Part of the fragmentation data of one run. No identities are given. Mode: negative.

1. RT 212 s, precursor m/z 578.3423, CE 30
mz <- c(423.283, 463.291, 504.306, 504.326, 504.352, 518.361, 519.356, 519.394)
intensity <- c(65, 27, 100, 14, 43, 72, 15, 87)

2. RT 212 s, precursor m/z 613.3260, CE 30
mz <- c(152.993, 345.166, 485.278)
intensity <- c(50, 56, 100)

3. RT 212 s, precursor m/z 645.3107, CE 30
mz <- c(59.014, 61.987, 247.166, 305.081)
intensity <- c(66, 90, 45, 100)

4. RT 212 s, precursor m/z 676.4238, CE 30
mz <- c(72.996, 347.260, 439.302, 513.302, 539.327, 584.367, 598.376, 598.402)
intensity <- c(22, 6, 21, 15, 23, 55, 100, 32)

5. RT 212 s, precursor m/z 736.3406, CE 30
mz <- c(61.989, 397.144, 398.141)
intensity <- c(100, 3, 19)

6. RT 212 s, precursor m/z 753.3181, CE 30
mz <- c(437.129, 693.293)
intensity <- c(100, 21)

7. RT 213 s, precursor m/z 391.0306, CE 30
mz <- c(59.012, 113.005, 142.997, 173.012, 217.015, 391.032)
intensity <- c(6, 85, 29, 11, 100, 16)

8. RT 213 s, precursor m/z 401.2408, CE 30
mz <- c(59.014, 313.221, 314.966, 357.199, 371.236)
intensity <- c(47, 16, 31, 100, 85)

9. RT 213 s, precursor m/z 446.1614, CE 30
mz <- c(243.101)
intensity <- c(100)

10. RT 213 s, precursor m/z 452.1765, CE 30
mz <- c(217.002)
intensity <- c(100)

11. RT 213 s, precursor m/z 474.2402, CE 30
mz <- c(61.989, 430.249, 474.247)
intensity <- c(5, 29, 100)

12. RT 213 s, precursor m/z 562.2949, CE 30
mz <- c(488.247, 518.269)
intensity <- c(12, 100)

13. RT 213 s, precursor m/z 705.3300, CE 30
mz <- c(397.131, 415.140, 415.154, 560.768)
intensity <- c(100, 11, 11, 4)

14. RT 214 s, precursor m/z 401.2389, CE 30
mz <- c(44.015, 59.016, 88.037, 129.105, 130.090, 161.022, 176.970, 186.125, 258.962, 298.998, 357.206, 357.218, 371.224, 383.013)
intensity <- c(4, 35, 12, 22, 78, 41, 26, 18, 52, 45, 37, 80, 100, 51)

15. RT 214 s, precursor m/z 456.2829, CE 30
mz <- c(130.064, 130.085, 216.993, 217.014, 243.163, 439.246, 456.285)
intensity <- c(14, 9, 24, 28, 6, 100, 66)

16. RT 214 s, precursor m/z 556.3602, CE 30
mz <- c(393.233, 482.322)
intensity <- c(5, 100)

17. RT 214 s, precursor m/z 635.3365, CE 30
mz <- c(482.315, 574.951)
intensity <- c(92, 100)

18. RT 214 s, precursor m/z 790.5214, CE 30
mz <- c(718.895, 772.833, 790.526)
intensity <- c(1, 2, 100)

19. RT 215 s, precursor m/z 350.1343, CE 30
mz <- c(145.063, 172.104)
intensity <- c(92, 100)

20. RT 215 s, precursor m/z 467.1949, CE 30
mz <- c(59.016, 467.194)
intensity <- c(100, 94)

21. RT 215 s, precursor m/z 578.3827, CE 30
mz <- c(78.961, 423.292, 504.332, 504.349, 519.352, 519.378, 534.407)
intensity <- c(8, 33, 51, 54, 26, 100, 16)

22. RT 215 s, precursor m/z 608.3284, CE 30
mz <- c(291.220)
intensity <- c(100)

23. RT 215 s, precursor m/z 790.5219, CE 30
mz <- c(241.011, 790.529)
intensity <- c(1, 100)

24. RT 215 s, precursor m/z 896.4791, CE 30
mz <- c(415.160, 790.532, 896.470)
intensity <- c(9, 22, 100)

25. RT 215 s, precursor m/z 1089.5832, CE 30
mz <- c(1089.567, 1089.609)
intensity <- c(92, 100)

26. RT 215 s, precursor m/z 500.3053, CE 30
mz <- c(172.110, 456.287, 482.296, 500.304)
intensity <- c(7, 100, 11, 74)

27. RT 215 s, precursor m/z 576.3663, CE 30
mz <- c(403.255, 421.252, 421.278, 502.326, 517.356, 532.380)
intensity <- c(13, 9, 26, 48, 100, 35)

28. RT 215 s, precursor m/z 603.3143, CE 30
mz <- c(558.999, 559.284, 559.340)
intensity <- c(16, 100, 13)

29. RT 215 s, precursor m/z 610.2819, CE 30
mz <- c(436.284, 610.273)
intensity <- c(100, 54)

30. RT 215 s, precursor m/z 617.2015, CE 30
mz <- c(316.995, 414.961, 470.207, 497.195, 497.216, 501.225, 514.201, 516.927, 529.198, 529.227, 557.004, 558.179, 572.962, 573.227)
intensity <- c(3, 7, 100, 50, 12, 60, 8, 12, 16, 66, 17, 19, 68, 13)

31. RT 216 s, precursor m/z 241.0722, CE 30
mz <- c(59.018, 61.987, 222.772, 222.946, 223.169, 223.976, 225.259, 226.067, 226.170, 227.006, 227.235)
intensity <- c(9, 70, 17, 100, 33, 17, 67, 67, 17, 25, 17)

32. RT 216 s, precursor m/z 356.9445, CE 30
mz <- c(59.015, 256.980)
intensity <- c(28, 100)

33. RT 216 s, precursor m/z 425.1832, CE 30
mz <- c(157.033, 201.027, 381.297)
intensity <- c(12, 100, 46)

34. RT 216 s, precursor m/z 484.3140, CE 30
mz <- c(130.082, 130.093, 144.083, 182.046, 440.309, 484.313)
intensity <- c(10, 14, 19, 8, 12, 100)

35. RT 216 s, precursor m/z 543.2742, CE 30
mz <- c(85.031, 136.970, 152.993, 498.995)
intensity <- c(41, 21, 11, 100)

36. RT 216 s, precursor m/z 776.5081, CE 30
mz <- c(776.513)
intensity <- c(100)

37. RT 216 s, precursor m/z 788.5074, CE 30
mz <- c(695.829, 776.502, 776.522, 788.499)
intensity <- c(17, 91, 100, 9)

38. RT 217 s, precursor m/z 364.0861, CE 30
mz <- c(61.990, 99.007, 156.006, 185.077, 202.022)
intensity <- c(100, 21, 18, 19, 7)

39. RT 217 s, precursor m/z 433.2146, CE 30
mz <- c(256.976, 274.984, 332.930, 354.947, 372.957, 396.921, 433.213)
intensity <- c(77, 100, 88, 45, 93, 96, 50)

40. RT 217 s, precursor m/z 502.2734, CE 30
mz <- c(201.026, 217.004, 360.014, 502.280)
intensity <- c(37, 100, 20, 88)

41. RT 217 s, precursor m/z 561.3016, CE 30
mz <- c(561.288, 561.316)
intensity <- c(100, 25)

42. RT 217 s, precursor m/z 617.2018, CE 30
mz <- c(374.999, 470.209, 470.228, 474.992, 497.194, 497.209, 501.217, 529.224, 529.245, 530.963, 556.977, 558.205, 572.953, 573.221)
intensity <- c(12, 100, 37, 9, 53, 14, 14, 35, 15, 20, 46, 15, 15, 15)

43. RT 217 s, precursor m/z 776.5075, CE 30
mz <- c(776.511)
intensity <- c(100)

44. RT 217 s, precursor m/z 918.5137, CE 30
mz <- c(776.465, 776.509, 798.436, 798.468, 798.489, 858.500)
intensity <- c(4, 100, 8, 16, 27, 73)

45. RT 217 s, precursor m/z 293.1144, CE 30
mz <- c(87.056)
intensity <- c(100)

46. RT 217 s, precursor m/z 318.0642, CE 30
mz <- c(59.016, 134.043, 149.057, 160.014, 193.056, 244.029, 245.014, 258.034)
intensity <- c(20, 69, 38, 36, 31, 100, 28, 21)

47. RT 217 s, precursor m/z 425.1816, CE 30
mz <- c(59.016, 116.068, 201.023, 203.077)
intensity <- c(12, 33, 100, 43)

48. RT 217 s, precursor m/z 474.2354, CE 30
mz <- c(474.257)
intensity <- c(100)

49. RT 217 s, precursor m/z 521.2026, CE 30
mz <- c(189.077, 217.004, 491.199)
intensity <- c(14, 7, 100)

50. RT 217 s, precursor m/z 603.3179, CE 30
mz <- c(367.180, 559.292, 603.319)
intensity <- c(7, 100, 37)

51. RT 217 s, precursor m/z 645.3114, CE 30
mz <- c(415.159)
intensity <- c(100)

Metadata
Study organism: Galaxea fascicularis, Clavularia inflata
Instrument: ABI Sciex 6600 TripleTOF
Study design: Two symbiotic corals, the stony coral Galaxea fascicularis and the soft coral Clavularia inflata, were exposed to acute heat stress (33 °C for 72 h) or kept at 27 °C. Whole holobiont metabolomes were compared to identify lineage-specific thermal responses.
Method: HILIC, negative mode
Time: 72 h
Material: whole coral holobiont
Treatment: control (27 °C)
Run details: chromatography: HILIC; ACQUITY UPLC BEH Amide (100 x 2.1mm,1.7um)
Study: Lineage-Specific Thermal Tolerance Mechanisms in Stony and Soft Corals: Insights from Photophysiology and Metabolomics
